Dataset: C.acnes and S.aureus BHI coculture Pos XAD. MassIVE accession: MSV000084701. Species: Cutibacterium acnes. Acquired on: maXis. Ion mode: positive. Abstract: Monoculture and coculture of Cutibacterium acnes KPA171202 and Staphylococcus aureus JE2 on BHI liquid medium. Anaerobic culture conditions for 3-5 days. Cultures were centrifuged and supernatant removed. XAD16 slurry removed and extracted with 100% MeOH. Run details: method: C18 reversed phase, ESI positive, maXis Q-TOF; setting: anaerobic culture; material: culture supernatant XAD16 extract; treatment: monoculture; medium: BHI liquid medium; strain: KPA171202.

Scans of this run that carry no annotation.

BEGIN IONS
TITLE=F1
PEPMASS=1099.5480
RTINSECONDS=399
183.149 6
227.101 4
229.154 10
230.112 31
244.129 12
245.114 9
252.134 7
326.205 4
337.222 41
338.226 9
344.180 6
359.156 14
365.217 77
366.219 16
440.252 6
506.226 10
594.324 100
595.326 30
596.330 9
660.314 4
670.334 4
870.439 10
END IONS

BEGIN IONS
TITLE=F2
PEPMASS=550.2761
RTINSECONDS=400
101.061 14
133.086 70
136.078 17
147.099 12
155.082 19
177.111 62
183.147 20
199.090 11
211.143 11
213.089 20
221.134 17
229.154 71
230.112 100
230.157 11
235.150 11
240.169 11
241.077 11
252.135 15
261.126 13
337.222 53
359.158 30
365.219 17
END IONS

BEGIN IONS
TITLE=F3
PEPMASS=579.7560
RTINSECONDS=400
133.085 71
141.104 10
147.103 15
168.105 8
169.097 14
177.111 60
186.122 100
187.127 16
191.125 23
201.123 17
205.142 8
214.118 19
215.119 9
221.136 8
229.153 14
235.156 8
244.127 9
284.123 25
312.148 8
397.210 17
398.210 11
429.227 9
END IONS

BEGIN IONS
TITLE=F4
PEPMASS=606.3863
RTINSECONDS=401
102.066 18
109.075 9
120.081 9
129.089 10
131.088 15
133.085 100
134.088 9
146.094 11
147.100 12
173.118 16
177.111 83
180.102 10
191.129 23
221.138 18
229.095 14
229.154 17
235.153 13
244.125 10
245.129 10
283.174 15
297.191 9
509.290 11
END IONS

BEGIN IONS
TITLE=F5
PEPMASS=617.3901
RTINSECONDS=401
129.093 10
133.086 100
134.087 9
146.094 13
147.100 13
173.092 9
173.115 18
177.112 80
186.125 34
191.126 25
199.090 11
214.119 22
215.134 14
221.136 21
229.154 26
244.127 16
283.176 9
284.129 12
357.106 15
369.212 12
397.209 12
465.266 9
END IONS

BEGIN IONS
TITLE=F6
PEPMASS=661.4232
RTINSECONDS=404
101.060 11
129.089 12
131.071 11
133.085 100
134.089 11
146.093 16
147.099 20
168.105 10
173.095 14
173.115 13
177.112 71
191.128 25
195.108 11
209.127 10
221.137 19
229.154 15
235.152 14
245.111 29
267.130 12
279.180 11
283.174 9
323.205 9
END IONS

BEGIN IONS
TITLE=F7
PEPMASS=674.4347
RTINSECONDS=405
102.067 15
103.073 7
117.090 7
124.082 11
129.090 11
133.085 100
146.094 10
147.102 14
173.115 15
175.113 8
177.111 91
190.121 8
191.128 24
199.092 7
209.127 8
221.138 20
229.153 13
235.153 19
239.145 13
244.125 8
245.111 13
279.178 8
END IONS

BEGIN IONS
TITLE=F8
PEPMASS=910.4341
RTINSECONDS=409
101.063 2
133.083 2
155.080 2
177.113 2
215.135 2
229.154 7
230.112 2
231.159 2
244.128 3
245.117 2
274.093 1
344.188 2
383.227 9
384.231 7
405.208 2
428.213 2
440.243 2
649.332 3
797.350 11
798.352 4
799.357 2
910.433 100
END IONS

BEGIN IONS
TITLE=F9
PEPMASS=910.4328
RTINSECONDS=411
177.111 5
215.137 5
229.153 15
230.110 8
230.154 3
244.130 11
245.113 7
274.092 5
286.178 3
341.177 3
344.178 5
359.165 3
360.191 4
383.225 10
384.231 8
405.209 5
428.211 6
674.337 3
797.354 12
798.344 5
799.354 4
910.432 100
END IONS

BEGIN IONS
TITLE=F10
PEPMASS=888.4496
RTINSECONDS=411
133.083 9
155.080 8
177.109 13
183.151 5
215.137 7
227.099 10
229.153 65
230.113 12
230.155 12
244.130 6
245.115 8
252.135 8
274.089 17
286.174 23
337.218 7
344.184 11
359.157 30
360.165 8
365.217 6
383.228 100
384.233 26
506.231 6
END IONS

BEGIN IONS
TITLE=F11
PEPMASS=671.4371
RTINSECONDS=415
102.067 8
129.091 12
131.069 8
131.090 16
133.086 100
134.090 9
147.102 15
168.107 13
173.095 10
173.119 9
177.111 81
191.125 28
215.129 8
221.137 16
228.144 9
235.150 10
244.128 77
245.129 16
309.179 13
545.295 17
628.328 8
656.326 9
END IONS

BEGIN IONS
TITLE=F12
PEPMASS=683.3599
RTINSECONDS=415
133.059 3
133.086 8
177.113 4
191.126 2
213.086 10
229.156 3
230.112 100
231.115 13
232.117 2
244.128 3
327.190 3
329.180 2
355.183 10
END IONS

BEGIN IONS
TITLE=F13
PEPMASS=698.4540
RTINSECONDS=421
102.068 8
129.091 19
131.071 11
131.086 12
133.085 100
134.088 11
146.093 8
147.101 26
153.101 9
168.105 10
173.117 14
175.113 13
177.111 70
178.114 8
180.105 9
182.120 8
191.127 27
221.137 25
229.152 11
235.155 15
239.149 8
465.263 8
END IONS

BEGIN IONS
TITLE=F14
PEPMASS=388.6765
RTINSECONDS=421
120.083 6
129.064 6
136.074 60
137.078 6
159.077 27
160.075 4
185.093 9
187.069 7
188.150 4
197.128 82
198.133 7
203.101 100
204.103 10
205.102 4
207.117 4
223.145 5
225.123 18
226.126 6
337.246 5
340.153 13
350.133 5
383.176 6
END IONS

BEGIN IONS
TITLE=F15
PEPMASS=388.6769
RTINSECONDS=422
106.048 5
116.074 4
119.049 4
136.075 60
137.078 9
141.066 7
142.048 4
159.076 23
185.090 9
187.072 8
197.127 89
198.130 7
203.102 100
204.106 7
223.143 4
225.122 26
226.122 5
279.136 4
294.145 4
340.151 14
383.183 6
384.193 4
END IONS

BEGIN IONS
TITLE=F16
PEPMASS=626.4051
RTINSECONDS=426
129.091 14
131.088 14
133.085 100
147.099 18
153.103 11
173.119 16
175.097 11
177.111 68
191.126 25
201.119 11
205.144 11
211.144 25
221.139 21
228.133 34
229.152 21
230.112 13
235.151 14
284.126 12
397.208 16
622.033 11
623.031 96
624.035 32
END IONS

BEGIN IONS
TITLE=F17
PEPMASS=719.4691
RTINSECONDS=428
129.090 16
133.085 100
143.106 9
147.100 26
173.113 12
175.112 8
177.111 72
178.115 8
180.104 10
187.107 10
191.127 38
205.144 12
209.128 14
215.129 15
219.118 8
221.138 16
229.155 19
230.112 13
235.153 19
244.126 10
279.175 10
297.188 8
END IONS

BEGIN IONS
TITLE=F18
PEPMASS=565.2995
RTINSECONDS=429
101.061 6
129.087 9
133.060 8
133.086 39
147.100 15
177.111 29
191.129 15
193.097 66
194.095 10
213.088 18
221.092 43
221.137 7
226.117 35
230.112 100
231.115 14
243.130 7
318.142 7
339.202 16
446.202 18
468.242 28
469.254 9
559.282 11
END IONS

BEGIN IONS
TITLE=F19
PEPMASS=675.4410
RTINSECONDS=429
101.058 10
129.089 15
131.088 21
133.084 100
138.095 9
147.101 16
153.101 10
173.097 14
173.115 12
175.107 11
177.111 75
191.126 56
195.111 9
199.094 10
205.142 15
221.138 13
229.152 17
235.157 14
244.128 12
249.173 12
279.182 11
297.185 11
END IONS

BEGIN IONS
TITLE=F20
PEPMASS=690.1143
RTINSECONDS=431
129.093 14
131.090 16
133.085 100
146.091 15
147.101 30
153.101 18
173.120 14
177.111 81
191.127 47
195.117 18
209.131 13
211.142 26
215.132 15
221.137 19
229.151 43
235.152 17
247.084 40
326.212 18
335.151 27
363.145 30
460.193 14
523.309 13
END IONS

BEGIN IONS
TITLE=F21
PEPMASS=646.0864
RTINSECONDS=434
101.059 13
103.074 14
129.091 32
133.085 100
147.103 30
173.117 20
175.094 14
175.116 16
177.111 84
178.113 12
187.111 15
187.129 12
191.128 46
199.088 12
205.140 17
229.155 29
230.117 14
235.150 24
244.126 22
283.175 13
360.196 20
625.384 13
END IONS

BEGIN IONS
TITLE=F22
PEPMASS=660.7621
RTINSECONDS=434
117.091 22
131.087 22
133.085 100
134.087 10
136.076 14
138.097 10
147.100 38
153.101 10
161.115 17
173.115 14
175.117 13
177.112 75
180.100 10
191.126 44
199.092 10
203.102 45
205.146 13
221.137 16
229.150 15
230.117 13
235.155 17
244.127 12
END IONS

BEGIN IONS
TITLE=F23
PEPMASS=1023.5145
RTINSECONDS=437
183.150 3
211.142 4
229.155 8
230.116 3
230.154 5
244.127 6
245.117 9
246.106 3
274.087 3
286.168 3
383.228 18
384.233 14
440.255 3
627.348 3
628.356 5
638.362 3
710.325 3
827.426 6
828.420 4
910.427 8
911.428 5
1023.522 100
END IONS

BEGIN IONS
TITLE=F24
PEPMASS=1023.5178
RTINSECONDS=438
187.109 4
211.141 6
217.134 3
229.155 24
244.126 12
245.110 16
286.177 3
342.168 4
343.194 4
360.191 4
383.227 14
384.232 13
385.240 4
405.205 4
440.252 9
496.284 3
583.311 4
827.435 5
828.460 4
830.420 3
910.431 6
1023.518 100
END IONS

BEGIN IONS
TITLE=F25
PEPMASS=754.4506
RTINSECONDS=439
133.085 4
147.074 9
169.132 7
174.128 12
177.113 5
188.141 8
191.125 3
229.154 7
230.110 3
244.128 100
245.132 11
287.210 28
288.213 8
315.205 55
316.210 18
412.259 15
413.266 6
440.248 11
441.249 4
473.271 3
483.330 3
511.323 7
END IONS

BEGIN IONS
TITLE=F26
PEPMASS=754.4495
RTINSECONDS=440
129.089 4
133.082 5
147.075 4
169.132 9
174.126 11
177.111 7
188.142 8
197.125 6
227.102 5
229.154 9
244.128 100
245.129 10
287.211 31
315.207 48
316.207 9
412.258 15
413.256 5
440.247 13
473.268 7
483.328 4
511.327 7
512.330 4
END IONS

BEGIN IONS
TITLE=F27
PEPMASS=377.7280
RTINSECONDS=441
130.051 12
135.114 18
147.074 20
147.115 10
161.131 31
174.129 58
177.127 15
181.123 11
188.142 38
189.160 13
203.180 16
227.102 10
243.212 12
244.130 21
247.165 12
275.203 16
276.205 17
287.210 100
288.214 27
315.208 73
357.276 53
358.282 28
END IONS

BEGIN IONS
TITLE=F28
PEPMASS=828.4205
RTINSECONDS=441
133.084 19
147.099 10
177.110 13
183.147 12
211.142 31
229.156 14
230.112 12
273.076 8
326.205 20
358.165 98
359.168 18
383.231 8
386.161 66
387.164 19
439.225 9
475.225 100
476.227 29
503.221 22
568.302 9
596.299 23
711.364 41
712.371 15
END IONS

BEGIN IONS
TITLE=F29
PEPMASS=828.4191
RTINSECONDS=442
133.086 6
177.113 8
183.148 13
211.143 22
229.154 20
245.112 6
273.078 7
326.204 16
358.166 100
359.168 17
386.161 52
387.167 18
439.225 10
475.224 69
476.226 26
503.220 17
568.300 9
596.300 22
597.297 8
711.358 29
712.361 11
713.357 6
END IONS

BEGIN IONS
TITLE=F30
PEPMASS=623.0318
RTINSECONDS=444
133.084 5
147.099 7
177.110 6
229.151 7
287.947 7
311.946 5
331.951 8
333.952 5
336.152 5
351.962 9
393.970 22
413.979 14
415.971 14
455.991 15
457.983 9
475.993 22
477.988 32
540.005 87
541.010 10
558.015 26
621.417 23
623.031 100
END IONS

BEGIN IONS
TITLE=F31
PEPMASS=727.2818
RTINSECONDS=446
133.086 5
147.100 3
177.112 4
191.126 2
219.091 12
220.093 3
247.085 68
248.088 9
336.147 100
337.151 24
338.152 3
364.143 62
365.147 19
END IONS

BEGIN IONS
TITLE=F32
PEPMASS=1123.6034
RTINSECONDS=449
227.099 14
295.164 53
314.185 14
344.182 78
345.180 18
392.219 45
393.223 11
454.230 14
455.265 18
472.240 39
473.242 9
511.289 22
539.286 100
540.291 32
583.325 60
584.322 17
585.323 10
652.372 80
653.372 34
669.401 10
780.425 32
781.440 9
END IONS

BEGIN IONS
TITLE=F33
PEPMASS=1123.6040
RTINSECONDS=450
229.155 8
295.164 53
296.168 10
314.184 9
344.180 73
392.214 48
393.220 12
454.230 14
455.261 14
472.235 30
486.270 10
511.291 26
539.286 100
540.290 27
583.328 41
584.327 21
585.325 8
652.370 67
653.372 29
780.430 33
781.439 13
926.500 9
END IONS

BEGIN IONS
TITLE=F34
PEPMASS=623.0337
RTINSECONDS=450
133.084 6
177.110 7
267.935 5
289.944 7
290.933 6
291.939 6
331.951 14
333.947 7
351.959 9
353.955 5
393.970 26
395.964 5
413.976 18
415.970 17
455.985 23
457.984 10
475.995 19
477.992 43
540.006 100
541.013 11
558.018 34
623.031 88
END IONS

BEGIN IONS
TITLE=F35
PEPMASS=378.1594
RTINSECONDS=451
130.064 100
131.068 11
218.097 3
245.108 7
247.087 3
346.128 3
347.142 13
348.146 7
END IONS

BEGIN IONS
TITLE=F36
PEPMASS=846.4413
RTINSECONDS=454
119.084 100
120.088 8
129.054 6
133.064 3
135.080 39
136.084 5
147.064 7
229.149 2
245.111 3
281.137 30
282.140 7
295.122 4
397.202 3
415.210 86
416.213 24
417.219 3
437.191 68
END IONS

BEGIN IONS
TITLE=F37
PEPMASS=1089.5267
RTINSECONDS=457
229.153 9
233.138 12
244.130 9
245.110 13
261.123 53
262.126 8
341.178 7
342.185 6
344.175 8
374.202 8
376.183 100
377.187 17
426.199 7
454.188 44
455.199 18
489.270 11
573.264 10
584.235 7
601.263 55
602.265 11
714.351 35
715.357 12
END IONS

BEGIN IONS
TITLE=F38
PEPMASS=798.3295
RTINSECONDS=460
177.111 6
183.151 4
186.103 4
229.154 12
230.111 7
230.164 4
244.126 10
245.111 6
344.179 4
372.155 5
433.166 4
441.175 4
459.187 28
460.186 13
485.165 5
528.210 6
539.167 6
556.200 6
574.217 15
575.228 4
780.320 4
798.331 100
END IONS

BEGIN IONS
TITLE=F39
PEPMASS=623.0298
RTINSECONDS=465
125.992 8
215.134 5
229.155 4
269.940 4
289.942 8
329.960 6
331.953 18
351.963 7
353.952 4
393.969 19
395.963 6
413.975 15
415.970 15
455.988 21
457.983 7
475.992 28
477.986 38
478.979 5
540.005 100
541.011 9
558.018 22
623.032 92
END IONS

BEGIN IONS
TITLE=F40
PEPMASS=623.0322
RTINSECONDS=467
204.977 5
269.934 5
289.938 9
329.956 4
331.951 12
351.961 11
353.952 7
373.958 7
391.979 6
393.972 23
413.972 14
415.971 17
416.970 5
455.986 20
457.989 8
475.992 27
477.989 45
540.006 100
541.009 7
558.013 33
559.018 5
623.031 94
END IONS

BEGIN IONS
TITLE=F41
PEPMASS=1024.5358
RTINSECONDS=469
229.158 14
245.111 88
246.113 11
295.163 97
296.164 17
314.187 27
355.158 20
373.172 27
392.219 100
393.223 13
455.265 20
486.268 12
511.291 28
512.298 18
539.289 94
540.287 49
583.322 85
584.332 18
652.372 78
653.367 34
780.435 34
827.427 15
END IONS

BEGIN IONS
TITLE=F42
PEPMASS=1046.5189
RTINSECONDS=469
203.105 5
204.085 6
211.115 4
211.143 4
229.103 5
229.154 8
230.116 9
245.110 15
246.111 4
296.170 4
331.161 4
344.177 9
392.239 5
427.243 5
440.250 8
499.198 5
530.243 5
540.282 7
583.311 7
584.333 7
628.346 4
1046.520 100
END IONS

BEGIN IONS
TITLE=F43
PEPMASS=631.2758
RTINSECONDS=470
127.087 5
130.063 6
147.077 7
167.119 4
183.089 8
183.149 5
184.074 28
225.130 4
229.096 100
229.153 15
230.102 16
231.104 7
241.079 12
244.133 4
255.152 4
258.109 27
259.112 5
276.121 8
283.149 5
293.126 4
328.160 5
356.156 5
END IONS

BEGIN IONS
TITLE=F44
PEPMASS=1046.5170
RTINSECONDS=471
116.061 3
183.151 3
227.101 3
229.155 5
244.129 4
245.113 10
274.092 3
314.183 4
327.165 3
342.183 3
344.188 6
373.178 3
392.213 5
431.169 3
513.296 3
530.272 5
539.294 4
540.290 6
541.287 4
542.295 3
638.349 3
1046.521 100
END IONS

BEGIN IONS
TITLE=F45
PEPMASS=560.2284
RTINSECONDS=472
130.064 16
132.101 5
188.070 11
206.093 5
229.155 6
233.110 5
234.115 7
245.105 100
246.113 20
247.118 5
257.106 46
258.110 9
274.132 6
285.180 6
288.131 5
299.272 5
303.111 20
342.179 5
431.172 36
432.176 7
443.173 9
455.271 5
END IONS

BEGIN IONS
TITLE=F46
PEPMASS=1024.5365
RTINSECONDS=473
245.112 48
295.163 71
296.168 10
314.185 15
342.181 11
355.164 22
356.143 14
373.172 18
392.217 66
393.219 12
455.263 18
486.263 7
511.293 29
512.292 13
539.288 100
540.291 37
583.324 39
584.329 19
652.370 49
653.379 27
780.429 14
781.437 7
END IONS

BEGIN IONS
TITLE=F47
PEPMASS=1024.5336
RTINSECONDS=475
245.112 63
295.164 83
296.165 12
314.185 18
342.182 12
355.160 19
356.145 11
373.171 32
392.215 93
393.218 15
455.263 16
486.264 8
511.291 44
512.297 9
539.285 100
540.287 30
583.324 48
584.324 16
652.370 65
653.379 31
780.433 18
781.437 10
END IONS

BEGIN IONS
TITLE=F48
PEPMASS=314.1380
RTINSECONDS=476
103.052 6
107.048 8
109.065 7
120.079 100
121.083 11
130.068 8
146.059 19
156.082 6
166.081 6
170.026 5
183.087 6
184.076 31
188.069 7
193.072 8
193.100 9
200.033 7
225.040 6
229.097 14
257.084 5
265.132 5
268.133 5
312.162 10
END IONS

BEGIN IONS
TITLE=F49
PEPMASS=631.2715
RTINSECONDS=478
130.059 6
133.085 6
147.077 6
159.089 5
177.113 6
183.091 11
183.154 5
184.075 42
185.107 5
188.070 12
229.096 100
229.149 7
230.100 15
240.096 13
241.085 16
244.126 7
257.087 12
258.108 22
276.119 7
283.147 5
328.159 7
356.171 5
END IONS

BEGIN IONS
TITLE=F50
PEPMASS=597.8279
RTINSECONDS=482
115.074 8
116.069 7
120.083 8
138.096 9
140.069 10
147.073 15
183.148 13
191.128 9
227.101 8
229.156 100
230.115 19
230.160 8
237.124 11
244.130 66
263.141 8
288.124 7
316.106 7
360.194 15
368.168 11
386.182 7
440.224 8
555.257 7
END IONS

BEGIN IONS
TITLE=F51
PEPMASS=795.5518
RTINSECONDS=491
156.075 4
169.082 4
183.147 4
198.086 4
199.107 5
211.153 4
215.139 7
217.119 4
229.153 20
244.128 8
245.109 9
256.107 4
274.081 4
281.132 4
342.187 5
409.244 4
418.165 4
439.262 4
454.181 4
481.190 4
793.331 5
795.545 100
END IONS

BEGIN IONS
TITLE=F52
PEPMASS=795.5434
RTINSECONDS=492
133.065 5
148.062 6
171.148 6
203.099 4
211.140 4
215.139 8
229.152 8
230.152 7
244.127 11
246.117 5
260.107 6
287.193 4
304.045 4
328.218 6
341.180 4
392.206 4
433.137 4
480.170 4
629.269 4
792.365 4
793.300 5
795.543 100
END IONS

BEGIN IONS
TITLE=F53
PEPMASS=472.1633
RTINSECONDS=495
116.073 7
120.083 8
128.036 7
130.066 10
147.070 7
170.061 7
187.094 7
201.124 7
222.128 9
229.147 9
251.011 7
269.094 9
297.100 22
299.257 19
315.113 7
323.119 7
325.097 13
343.101 100
344.110 29
376.195 8
427.167 7
472.159 15
END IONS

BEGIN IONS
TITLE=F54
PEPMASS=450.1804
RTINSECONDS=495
130.065 71
131.068 8
158.060 3
170.058 3
232.098 11
233.101 3
245.106 65
246.113 25
247.118 3
257.108 25
258.108 4
259.123 5
260.127 2
275.117 36
276.121 4
285.098 5
286.104 3
303.109 11
304.112 3
321.122 100
322.129 25
323.130 4
END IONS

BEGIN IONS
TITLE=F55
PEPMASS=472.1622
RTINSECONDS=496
120.077 8
124.075 5
130.068 21
131.069 5
164.044 6
170.064 13
185.040 5
209.124 5
213.078 8
213.130 5
230.102 6
241.118 10
251.044 9
251.136 5
279.151 5
283.247 6
297.100 7
299.261 14
323.142 9
325.092 13
343.105 100
344.108 13
END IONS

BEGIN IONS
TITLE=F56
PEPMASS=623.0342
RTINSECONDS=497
247.933 5
269.937 5
287.949 5
289.941 7
290.923 7
329.958 5
331.953 11
351.955 7
353.956 5
373.965 5
393.970 23
411.980 5
413.975 14
415.974 13
455.984 16
457.982 7
475.993 20
477.988 37
540.009 82
541.009 10
558.013 36
623.032 100
END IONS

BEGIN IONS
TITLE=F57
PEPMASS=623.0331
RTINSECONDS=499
229.152 6
274.933 4
285.954 5
287.949 4
290.927 7
331.953 9
333.940 4
351.959 8
353.958 6
393.966 13
413.973 13
415.971 13
455.986 15
457.974 5
475.993 16
477.988 36
478.990 7
540.006 92
541.011 15
558.017 25
559.018 5
623.031 100
END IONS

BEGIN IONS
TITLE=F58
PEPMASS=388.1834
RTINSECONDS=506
130.062 11
146.064 8
156.083 16
159.102 7
160.094 6
168.082 8
171.015 5
172.014 5
183.092 16
183.940 5
184.076 100
185.078 17
185.117 5
188.069 5
225.038 6
225.105 8
229.098 27
230.099 7
244.143 6
269.100 5
281.178 5
342.124 6
END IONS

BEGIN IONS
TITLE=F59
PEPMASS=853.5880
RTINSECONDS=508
130.063 4
166.098 3
169.108 3
169.137 4
171.067 4
187.109 4
227.099 5
229.109 3
229.151 4
230.106 4
244.132 5
245.113 5
326.180 4
408.145 4
428.215 3
525.191 3
526.199 4
537.249 4
555.263 3
587.565 7
851.379 6
853.586 100
END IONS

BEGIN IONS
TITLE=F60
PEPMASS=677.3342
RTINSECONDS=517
100.077 6
140.063 6
170.062 8
185.092 13
189.086 7
217.130 8
224.100 6
229.154 23
230.110 8
241.136 8
244.128 9
245.124 8
332.159 6
339.252 17
484.172 6
497.196 6
504.298 7
515.277 100
516.288 42
529.218 7
674.381 6
677.343 76
END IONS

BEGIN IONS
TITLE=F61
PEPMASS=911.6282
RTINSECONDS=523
226.111 4
227.046 5
227.101 6
231.126 5
245.115 8
259.127 4
269.124 4
343.203 4
387.193 5
441.667 5
473.149 5
511.142 4
560.189 5
565.394 5
585.302 6
729.310 5
733.308 4
751.336 5
786.878 5
909.376 5
909.462 5
911.624 100
END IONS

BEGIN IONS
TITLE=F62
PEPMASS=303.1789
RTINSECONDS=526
95.061 5
121.012 10
137.013 13
153.004 6
155.020 26
156.016 5
157.004 5
171.013 100
172.011 23
172.993 7
173.012 13
185.030 5
187.106 5
192.013 4
195.084 6
221.109 6
222.111 6
237.097 17
259.110 4
293.962 5
301.171 6
303.176 9
END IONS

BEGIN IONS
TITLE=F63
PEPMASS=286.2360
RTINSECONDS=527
95.081 3
110.069 5
116.066 3
121.012 11
130.064 3
132.084 2
132.101 5
136.984 2
137.007 8
140.000 2
153.003 5
155.019 41
156.020 5
156.996 9
171.013 100
172.011 12
173.011 13
174.122 3
178.131 5
189.022 3
223.155 4
237.091 3
END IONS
